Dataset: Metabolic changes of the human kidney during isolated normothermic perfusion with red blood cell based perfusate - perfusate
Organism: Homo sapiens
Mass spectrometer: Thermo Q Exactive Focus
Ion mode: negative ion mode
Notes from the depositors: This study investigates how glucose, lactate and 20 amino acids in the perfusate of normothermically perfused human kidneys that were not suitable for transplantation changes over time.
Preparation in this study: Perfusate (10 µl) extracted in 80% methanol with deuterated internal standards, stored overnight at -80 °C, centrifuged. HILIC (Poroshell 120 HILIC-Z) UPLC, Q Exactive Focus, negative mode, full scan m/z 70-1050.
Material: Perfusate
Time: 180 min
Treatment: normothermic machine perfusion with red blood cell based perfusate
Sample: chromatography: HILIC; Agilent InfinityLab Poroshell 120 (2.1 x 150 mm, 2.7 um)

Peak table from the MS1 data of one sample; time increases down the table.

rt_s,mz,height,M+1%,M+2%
89,169.087,1.2e5,-,-
89,447.134,1.1e5,-,-
89,295.227,1.1e5,-,-
89,575.468,1.1e5,-,-
89,493.390,1.0e5,-,-
89,185.118,1.0e5,-,-
89,573.452,1.0e5,-,-
89,425.364,1.0e5,-,-
89,335.367,9.7e4,-,-
89,137.024,9.4e4,-,-
89,195.139,9.2e4,-,-
89,215.165,8.8e4,-,-
89,541.457,8.7e4,-,-
89,197.155,7.5e4,-,-
89,511.400,7.5e4,-,-
89,243.036,7.4e4,-,-
89,250.343,7.3e4,-,-
89,437.327,7.3e4,-,-
89,237.149,7.1e4,-,-
89,391.285,6.9e4,-,-
89,221.082,6.9e4,-,-
89,150.009,6.8e4,-,-
89,155.071,6.6e4,-,-
89,435.348,6.2e4,-,-
89,263.319,6.1e4,-,-
89,185.082,6.0e4,-,-
89,211.098,5.8e4,-,-
89,489.358,5.8e4,-,-
89,303.039,5.8e4,-,-
89,171.012,5.6e4,-,-
89,285.028,4.2e4,-,-
89,185.996,4.0e4,-,-
89,159.066,4.0e4,-,-
89,317.000,3.9e4,-,-
90,201.150,2.1e5,-,-
90,187.134,1.6e5,-,-
90,309.077,1.5e5,-,-
90,143.071,1.4e5,-,-
90,495.406,1.1e5,47,-
90,302.984,1.1e5,-,-
90,145.051,1.1e5,-,-
90,463.342,1.0e5,-,-
90,517.390,9.9e4,-,-
90,577.484,8.4e4,-,-
90,491.374,7.2e4,-,-
90,183.103,7.1e4,-,-
90,167.107,6.8e4,-,-
90,521.421,6.8e4,-,-
90,173.009,6.1e4,-,-
90,452.992,6.0e4,-,-
90,287.078,5.9e4,-,-
90,155.108,5.8e4,-,-
90,329.152,5.6e4,-,-
90,207.139,5.4e4,-,-
90,217.145,5.0e4,-,-
90,372.073,4.8e4,-,-
90,117.056,4.7e4,-,-
90,255.630,4.6e4,-,-
90,173.082,4.3e4,-,-
90,153.992,3.5e4,-,-
90,161.072,3.2e4,-,-
91,75.009,1.0e5,-,-
91,348.104,6.2e4,-,-
91,392.043,4.9e4,-,-
91,182.009,3.6e4,-,-
91,287.082,1.3e5,-,-
91,370.061,9.9e4,-,-
91,113.097,7.2e4,-,-
91,555.154,7.0e4,-,-
91,180.066,6.0e4,-,-
91,167.057,5.6e4,-,-
91,154.947,3.9e4,-,-
92,150.056,2.1e5,-,-
92,116.072,4.2e4,-,-
92,186.973,3.0e4,-,-
92,113.024,2.8e4,-,-
92,183.015,1.2e5,-,-
92,308.060,9.6e4,-,-
92,85.029,5.6e4,-,-
92,213.124,4.6e4,-,-
92,111.000,2.9e4,-,-
92,140.047,2.6e4,-,-
93,227.041,9.4e4,-,-
93,183.934,9.2e4,-,-
93,123.012,4.2e4,-,-
93,148.989,2.8e4,-,-
93,364.056,5.9e4,-,-
93,306.014,5.6e4,-,-
93,193.108,3.0e4,-,-
94,263.074,1.1e5,-,-
94,148.906,5.5e4,-,-
94,99.006,1.5e5,-,-
94,247.990,1.1e5,-,-
94,131.010,3.4e4,-,-
94,283.078,2.9e4,-,-
94,149.945,2.8e4,-,-
94,113.022,1.3e5,-,-
94,169.025,5.3e4,-,-
94,117.019,4.9e4,-,-
94,83.025,4.6e4,-,-
94,214.047,4.4e4,-,-
94,172.098,4.1e4,-,-
94,127.897,3.6e4,-,-
94,173.957,3.2e4,-,-
95,123.902,2.3e5,-,-
95,125.900,8.5e4,-,-
95,147.946,6.1e4,-,-
95,123.027,4.8e4,-,-
95,145.098,4.5e4,-,-
95,137.036,1.3e5,-,-
95,157.050,8.8e4,-,-
95,159.869,6.5e4,-,-
95,304.078,5.3e4,-,-
95,98.972,4.1e4,-,-
96,114.020,4.3e4,-,-
96,119.000,3.4e4,-,-
96,156.944,2.7e4,-,-
96,143.021,7.1e4,-,-
96,235.953,4.5e4,-,-
96,124.040,3.4e4,-,-
96,368.082,1.7e5,-,-
96,146.908,1.1e5,-,-
96,428.103,8.5e4,-,-
96,164.056,5.6e4,-,-
96,232.979,4.4e4,-,-
96,254.961,3.8e4,-,-
97,130.087,8.8e4,-,-
97,217.003,3.7e4,-,-
97,144.975,2.7e4,-,-
97,125.024,3.2e4,-,-
97,103.004,2.7e4,-,-
97,115.004,2.3e5,-,-
97,253.877,1.3e5,-,-
97,221.905,4.7e4,-,-
98,219.907,1.0e5,-,-
98,332.084,9.1e4,-,-
98,214.022,4.1e4,-,-
98,201.113,3.3e4,-,-
98,324.877,3.1e4,-,-
98,157.914,2.6e4,-,-
98,176.817,1.2e5,-,-
98,105.019,6.8e4,-,-
98,173.118,6.8e4,-,-
98,142.917,6.2e4,-,-
98,173.072,5.6e4,-,-
98,147.066,5.4e4,-,-
98,274.820,5.1e4,-,-
98,201.822,5.0e4,-,-
98,185.045,4.7e4,-,-
98,191.046,3.5e4,-,-
98,222.765,2.9e4,-,-
98,450.085,2.8e4,-,-
98,148.970,2.7e4,-,-
98,169.849,2.7e4,-,-
98,145.971,2.7e4,-,-
99,178.815,2.1e5,-,-
99,268.031,3.6e4,-,-
99,272.822,3.6e4,-,-
99,163.076,3.5e4,-,-
99,197.031,3.3e4,-,-
99,199.824,3.2e4,-,-
99,180.813,8.1e4,-,-
99,223.020,6.5e4,-,-
99,168.999,5.8e4,-,-
99,180.999,5.4e4,-,-
99,242.176,4.8e4,-,-
99,101.981,4.3e4,-,-
99,231.023,4.0e4,-,-
99,160.914,3.7e4,-,-
99,300.094,3.6e4,-,-
99,224.096,3.4e4,-,-
99,311.223,3.0e4,-,-
99,121.039,1.0e5,-,-
100,181.009,8.4e4,-,-
100,143.991,3.3e4,-,-
100,129.019,1.9e5,-,-
100,103.040,1.8e5,-,-
100,127.040,1.2e5,-,-
100,131.071,6.5e4,-,-
100,101.024,1.3e5,-,-
100,236.971,7.3e4,-,-
100,135.047,6.3e4,-,-
100,235.974,6.1e4,-,-
100,143.035,4.0e4,-,-
100,88.040,3.3e4,-,-
101,234.976,2.2e5,-,-
101,230.870,2.0e5,-,-
101,360.115,9.0e4,-,-
101,254.015,3.3e4,-,-
102,125.900,8.0e4,-,-
102,105.019,5.9e4,-,-
102,232.868,4.8e4,-,-
102,92.034,7.7e4,-,-
102,190.859,7.5e4,-,-
102,444.963,2.6e4,-,-
102,245.895,1.6e5,-,-
102,192.856,5.3e4,-,-
102,119.069,3.3e4,-,-
103,218.876,1.8e5,-,-
103,344.037,6.0e4,-,-
103,220.873,4.5e4,-,-
103,404.058,3.2e4,-,-
103,167.837,2.0e5,-,-
103,480.940,3.7e4,-,-
103,292.115,3.0e4,-,-
104,169.834,2.4e5,-,-
104,195.851,3.9e4,-,-
104,213.784,2.7e4,-,-
104,143.868,5.0e4,-,-
104,482.937,4.3e4,-,-
105,193.854,2.0e5,-,-
105,229.119,1.2e5,-,-
105,171.831,1.2e5,-,-
105,125.900,6.0e4,-,-
105,180.842,5.4e4,-,-
105,178.844,5.4e4,-,-
105,208.934,5.1e4,-,-
105,163.008,4.0e4,-,-
105,235.808,2.8e4,-,-
105,105.960,2.7e4,-,-
105,243.135,5.0e4,-,-
105,119.070,3.1e4,-,-
106,136.863,1.5e5,-,-
106,173.829,3.4e4,-,-
106,226.996,5.7e4,-,-
107,209.949,6.7e4,-,-
107,385.093,5.2e4,-,-
107,155.865,8.5e4,-,-
107,421.070,5.2e4,-,-
107,226.018,3.2e4,-,-
108,165.837,1.6e5,-,-
108,153.868,1.5e5,-,-
108,163.840,1.5e5,-,-
108,168.832,1.2e5,-,-
108,186.077,9.4e4,-,-
108,138.890,8.9e4,-,-
108,236.056,7.0e4,-,-
108,371.078,4.3e4,-,-
108,345.054,3.0e4,-,-
108,206.792,2.6e4,-,-
108,344.934,3.5e4,-,-
108,208.790,3.5e4,-,-
109,196.903,6.0e4,-,-
109,165.894,6.5e4,-,-
109,163.896,6.1e4,-,-
109,156.012,3.4e4,-,-
110,125.900,5.1e4,-,-
110,134.853,4.1e4,-,-
110,215.138,3.5e4,-,-
110,134.080,2.7e4,-,-
111,195.906,2.2e5,-,-
111,148.096,9.7e4,-,-
111,192.078,3.3e4,-,-
111,208.921,7.5e4,-,-
111,192.911,6.8e4,-,-
111,333.131,2.7e4,-,-
112,125.900,2.7e4,-,-
112,99.962,4.0e4,-,-
112,97.965,1.4e5,-,-
112,177.905,5.2e4,-,-
112,407.033,5.1e4,-,-
112,119.998,3.5e4,-,-
112,234.986,3.4e4,-,-
112,101.970,3.3e4,-,-
112,279.961,3.2e4,-,-
112,144.969,2.9e4,-,-
112,209.130,2.7e4,-,-
112,174.951,2.7e4,-,-
113,216.854,1.9e5,-,-
113,118.001,1.8e5,-,-
113,336.071,1.2e5,-,-
113,151.043,1.2e5,-,-
113,256.994,9.0e4,-,-
113,197.038,8.7e4,-,-
113,117.983,7.8e4,-,-
113,254.997,7.8e4,-,-
113,280.070,5.0e4,-,-
113,99.926,4.6e4,-,-
113,201.983,4.4e4,-,-
113,278.073,4.4e4,-,-
113,258.991,3.9e4,-,-
113,282.067,2.8e4,-,-
113,100.934,1.8e5,-,-
113,124.984,1.5e5,-,-
113,113.926,1.1e5,-,-
113,199.035,9.1e4,-,-
113,99.973,5.5e4,-,-
113,119.980,5.4e4,-,-
113,338.067,5.2e4,-,-
113,217.854,4.0e4,-,-
113,133.923,3.9e4,-,-
113,179.902,3.6e4,-,-
113,275.036,3.5e4,-,-
113,162.914,3.3e4,-,-
113,154.947,3.1e4,-,-
113,237.917,2.9e4,-,-
113,201.032,2.8e4,-,-
114,128.950,1.0e5,-,-
114,276.001,9.3e4,-,-
114,201.906,3.7e4,-,-
114,144.973,3.4e4,-,-
114,212.002,3.4e4,-,-
114,404.058,2.6e4,-,-
114,131.944,2.2e5,-,-
115,230.013,2.4e5,10,-
115,201.017,5.8e4,-,-
115,168.858,2.9e4,-,-
116,156.001,2.4e5,-,-
116,156.998,1.7e5,-,-
116,176.984,8.3e4,-,-
116,250.054,3.0e4,-,-
116,116.894,3.0e4,-,-
116,249.099,4.6e4,-,-
117,160.046,8.2e4,-,-
117,157.006,6.2e4,-,-
117,173.990,4.0e4,-,-
117,88.004,3.4e4,-,-
117,119.976,2.8e4,-,-
117,222.080,2.2e5,13,-
117,239.129,6.5e4,-,-
117,266.151,3.8e4,-,-
117,248.052,3.0e4,-,-
117,172.958,2.1e5,-,-
117,141.924,3.1e4,-,-
118,180.034,6.6e4,-,-
118,260.023,3.9e4,-,-
118,298.156,3.6e4,-,-
118,236.096,1.3e5,-,-
118,94.990,1.1e5,-,-
118,166.023,1.1e5,-,-
118,207.012,6.6e4,-,-
118,223.020,5.6e4,-,-
118,185.049,5.3e4,-,-
118,194.049,4.6e4,-,-
118,428.103,3.3e4,-,-
118,235.974,3.2e4,-,-
118,158.049,2.3e5,-,-
118,205.160,1.4e5,-,-
118,118.969,1.1e5,-,-
118,80.965,3.2e4,-,-
118,125.946,2.7e4,-,-
119,80.975,2.9e4,-,-
119,297.153,1.8e5,-,-
119,213.964,1.5e5,-,-
119,120.035,9.7e4,-,-
119,197.060,6.7e4,-,-
119,192.034,4.2e4,-,-
119,229.020,2.7e4,-,-
119,367.358,1.7e5,34,-
119,309.280,1.1e5,-,-
119,307.264,8.5e4,-,-
119,339.326,8.3e4,-,-
119,305.248,6.8e4,-,-
119,395.389,6.6e4,-,-
119,340.203,6.4e4,-,-
119,363.251,5.8e4,-,-
119,381.373,5.8e4,-,-
119,133.992,5.0e4,-,-
119,339.208,4.9e4,-,-
119,250.112,4.8e4,-,-
119,136.991,4.0e4,-,-
119,202.997,3.8e4,-,-
119,403.335,3.6e4,-,-
119,295.108,3.4e4,-,-
119,186.044,3.4e4,-,-
119,353.013,3.0e4,-,-
120,124.991,2.4e5,-,-
120,365.267,1.7e5,-,-
120,315.209,1.4e5,-,-
120,327.233,1.2e5,-,-
120,171.012,1.1e5,-,-
120,168.053,9.1e4,-,-
120,375.220,8.9e4,-,-
120,343.266,8.5e4,-,-
120,344.286,8.1e4,-,-
120,309.174,7.9e4,-,-
120,297.279,7.3e4,-,-
120,268.801,6.8e4,-,-
120,110.976,6.8e4,-,-
120,341.269,6.7e4,-,-
120,343.219,6.2e4,-,-
120,277.060,6.1e4,-,-
120,131.957,5.8e4,-,-
120,295.264,5.2e4,-,-
120,270.798,5.0e4,-,-
120,353.342,4.2e4,-,-
120,270.088,3.9e4,-,-
120,218.992,3.7e4,-,-
120,143.023,3.3e4,-,-
120,337.236,2.4e5,19,-
120,313.191,2.4e5,-,-
120,343.285,2.0e5,-,-
120,341.222,1.7e5,-,-
120,239.202,1.7e5,-,-
120,539.504,1.3e5,-,-
120,215.033,1.1e5,-,-
120,179.057,1.1e5,-,-
120,315.041,1.0e5,-,-
120,225.070,9.4e4,-,-
120,137.024,9.2e4,-,-
